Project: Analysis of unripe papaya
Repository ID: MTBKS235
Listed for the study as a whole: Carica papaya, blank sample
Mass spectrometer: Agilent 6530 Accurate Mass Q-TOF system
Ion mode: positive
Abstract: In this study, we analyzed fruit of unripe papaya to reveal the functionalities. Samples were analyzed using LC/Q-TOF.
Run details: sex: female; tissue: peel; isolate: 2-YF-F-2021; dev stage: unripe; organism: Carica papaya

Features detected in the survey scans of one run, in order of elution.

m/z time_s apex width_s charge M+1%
282.280 2166 1.2e3 4 - -
420.322 2166 1.7e3 5 - -
642.497 2167 1.7e3 16 - -
158.963 2167 1.5e3 12 - -
327.252 2167 2.5e3 12 - -
468.393 2168 1.3e3 2 - -
327.255 2168 1.6e3 2 - -
490.390 2168 1.4e3 5 - -
420.324 2169 1.4e3 8 - -
408.313 2169 2.0e3 15 - -
158.081 2170 1.5e3 5 - -
142.098 2170 1.2e3 9 - -
639.609 2170 1.7e3 46 - -
424.358 2170 1.4e3 6 - -
490.395 2170 1.2e3 3 - -
672.524 2171 1.5e3 8 - -
336.308 2171 1.4e3 6 - -
226.177 2171 1.3e3 7 - -
218.210 2171 1.8e3 21 - -
522.596 2172 1.7e3 50 - -
380.334 2172 1.3e3 8 - -
748.038 2173 1.6e3 21 - -
228.196 2173 1.3e3 6 - -
452.390 2174 1.3e3 20 - -
336.312 2174 1.4e3 6 - -
391.283 2175 1.6e3 2 - -
115.086 2175 1.6e3 7 - -
468.388 2176 1.5e3 33 - -
308.278 2176 1.4e3 50 - -
352.305 2177 2.0e3 40 - -
158.963 2177 1.5e3 5 - -
427.376 2178 2.2e3 10 1 40
408.321 2178 2.0e3 2 - -
572.438 2179 2.2e3 76 - -
628.497 2180 2.0e3 7 - -
403.231 2180 1.5e3 10 - -
528.410 2181 2.5e3 40 - -
391.286 2181 1.8e3 12 - -
239.130 2182 2.2e3 6 - -
114.091 2182 1.2e3 8 - -
584.471 2185 2.4e3 4 - -
239.129 2185 2.1e3 18 - -
424.359 2185 1.5e3 14 - -
424.363 2185 1.5e3 2 - -
924.014 2186 2.6e3 21 - -
274.273 2186 2.4e3 13 - -
408.309 2186 2.1e3 9 - -
748.037 2186 1.6e3 21 - -
420.320 2186 1.5e3 10 - -
584.473 2187 2.5e3 4 - -
403.233 2187 1.7e3 15 - -
427.374 2187 1.7e3 3 - -
228.196 2188 1.4e3 4 - -
408.361 2188 1.2e3 4 - -
218.208 2188 1.9e3 2 - -
149.023 2189 1.2e3 20 - -
420.317 2189 1.4e3 3 - -
424.359 2190 1.4e3 6 - -
158.963 2190 1.5e3 21 - -
335.280 2191 1.3e3 6 - -
218.211 2191 1.9e3 16 - -
512.417 2192 1.2e3 5 - -
554.173 2192 1.2e3 5 - -
540.447 2193 2.8e3 8 1 42
142.098 2194 1.2e3 7 - -
391.286 2195 1.9e3 17 - -
246.242 2196 1.4e3 7 - -
193.143 2196 1.3e3 29 - -
115.085 2196 1.6e3 19 - -
694.141 2198 2.3e3 21 - -
218.210 2198 1.8e3 4 - -
239.127 2198 2.7e3 9 - -
246.239 2198 1.7e3 3 - -
408.308 2199 2.2e3 7 - -
424.354 2199 1.6e3 7 - -
141.113 2199 1.3e3 3 - -
274.274 2200 2.0e3 6 - -
424.281 2201 1.8e3 4 - -
403.233 2201 1.5e3 6 - -
244.192 2201 1.3e3 4 - -
453.396 2201 1.7e3 8 - -
486.389 2202 2.4e3 7 - -
115.084 2202 1.6e3 4 - -
424.357 2202 1.5e3 9 - -
380.336 2202 1.2e3 39 - -
424.282 2203 1.4e3 9 - -
369.429 2203 1.5e3 2 - -
239.128 2204 2.0e3 12 - -
391.332 2206 1.5e3 6 - -
158.964 2206 1.4e3 19 - -
141.113 2207 1.5e3 6 - -
660.490 2207 1.5e3 4 - -
228.196 2208 1.7e3 5 - -
347.315 2209 1.8e3 7 - -
369.429 2210 1.5e3 8 - -
193.142 2210 1.2e3 4 - -
391.283 2211 1.8e3 8 - -
320.316 2211 1.3e3 5 - -
328.321 2211 1.4e3 6 - -
454.375 2212 1.2e3 4 - -
391.283 2213 1.5e3 2 - -
303.290 2213 1.2e3 5 - -
424.280 2214 1.2e3 3 - -
115.086 2214 1.7e3 14 - -
616.462 2214 1.7e3 41 - -
391.286 2215 1.4e3 3 - -
246.242 2215 1.3e3 17 - -
418.340 2215 2.5e3 8 - -
274.273 2216 1.8e3 21 - -
694.141 2216 2.2e3 21 - -
457.328 2216 2.6e3 7 1 35
504.389 2217 1.4e3 8 - -
391.291 2217 1.6e3 2 - -
419.323 2217 2.1e3 4 - -
399.325 2217 1.5e3 5 - -
473.303 2218 1.8e3 7 - -
424.357 2218 1.5e3 6 - -
369.426 2219 1.2e3 9 - -
408.308 2220 2.5e3 12 - -
424.283 2220 1.4e3 7 - -
193.143 2220 1.2e3 5 - -
748.037 2221 2.0e3 21 - -
227.176 2221 1.2e3 4 - -
486.387 2222 1.6e3 4 - -
486.390 2222 1.7e3 6 - -
246.240 2222 1.5e3 5 - -
229.199 2222 1.3e3 4 - -
924.015 2222 2.1e3 21 - -
391.285 2222 1.8e3 5 - -
218.211 2223 2.0e3 21 - -
484.384 2224 2.4e3 22 - -
417.337 2225 2.2e3 13 - -
694.141 2225 1.9e3 10 1 43
748.038 2225 1.7e3 8 - -
924.015 2227 2.2e3 21 - -
274.276 2227 1.4e3 2 - -
239.129 2227 2.0e3 14 - -
408.309 2227 2.0e3 2 - -
158.963 2227 1.4e3 15 - -
274.273 2228 1.7e3 8 - -
274.271 2230 1.8e3 3 - -
444.394 2231 1.2e3 2 - -
352.306 2233 2.0e3 35 - -
408.308 2233 1.9e3 7 - -
244.191 2233 1.2e3 10 - -
424.359 2233 1.3e3 2 - -
391.285 2234 2.1e3 22 - -
588.410 2235 1.3e3 8 - -
424.283 2235 1.3e3 17 - -
408.318 2236 1.9e3 2 - -
403.232 2236 1.4e3 24 - -
435.343 2236 1.3e3 2 - -
274.272 2237 1.8e3 7 - -
163.075 2237 2.0e3 55 - -
427.376 2238 2.4e3 64 - -
518.401 2238 1.4e3 6 - -
419.316 2238 2.2e3 29 - -
239.128 2238 2.1e3 12 - -
141.114 2238 1.3e3 9 - -
158.080 2238 1.3e3 9 - -
572.441 2239 2.0e3 11 1 36
484.386 2239 2.4e3 4 - -
228.196 2240 1.5e3 10 - -
694.141 2241 2.0e3 12 1 52
460.363 2242 1.6e3 25 - -
572.436 2242 2.3e3 53 - -
460.359 2242 1.4e3 6 - -
380.334 2242 1.2e3 4 - -
239.131 2242 1.6e3 4 - -
424.360 2242 1.2e3 9 - -
115.086 2242 2.0e3 29 - -
408.310 2243 2.0e3 5 - -
748.037 2244 1.9e3 14 - -
142.100 2244 1.3e3 3 - -
274.273 2244 2.1e3 6 - -
218.211 2245 1.8e3 21 - -
158.963 2245 1.8e3 3 - -
748.038 2247 1.7e3 21 - -
158.964 2248 1.5e3 21 - -
391.282 2250 1.6e3 3 - -
228.195 2250 1.3e3 2 - -
352.304 2250 1.5e3 10 - -
391.288 2250 1.5e3 3 - -
518.406 2251 2.2e3 7 1 43
440.358 2251 2.6e3 43 - -
616.463 2251 2.0e3 48 - -
408.310 2252 1.8e3 8 - -
142.098 2253 1.3e3 34 - -
424.355 2253 1.2e3 3 - -
518.400 2254 1.4e3 1 - -
114.090 2254 1.2e3 4 - -
484.383 2256 2.4e3 24 - -
142.098 2256 1.4e3 21 - -
218.211 2256 1.9e3 19 - -
228.196 2256 1.8e3 8 - -
391.284 2257 2.1e3 11 - -
239.129 2257 1.9e3 12 - -
352.305 2257 1.7e3 18 - -
528.410 2258 2.2e3 102 - -
163.075 2259 2.1e3 16 - -
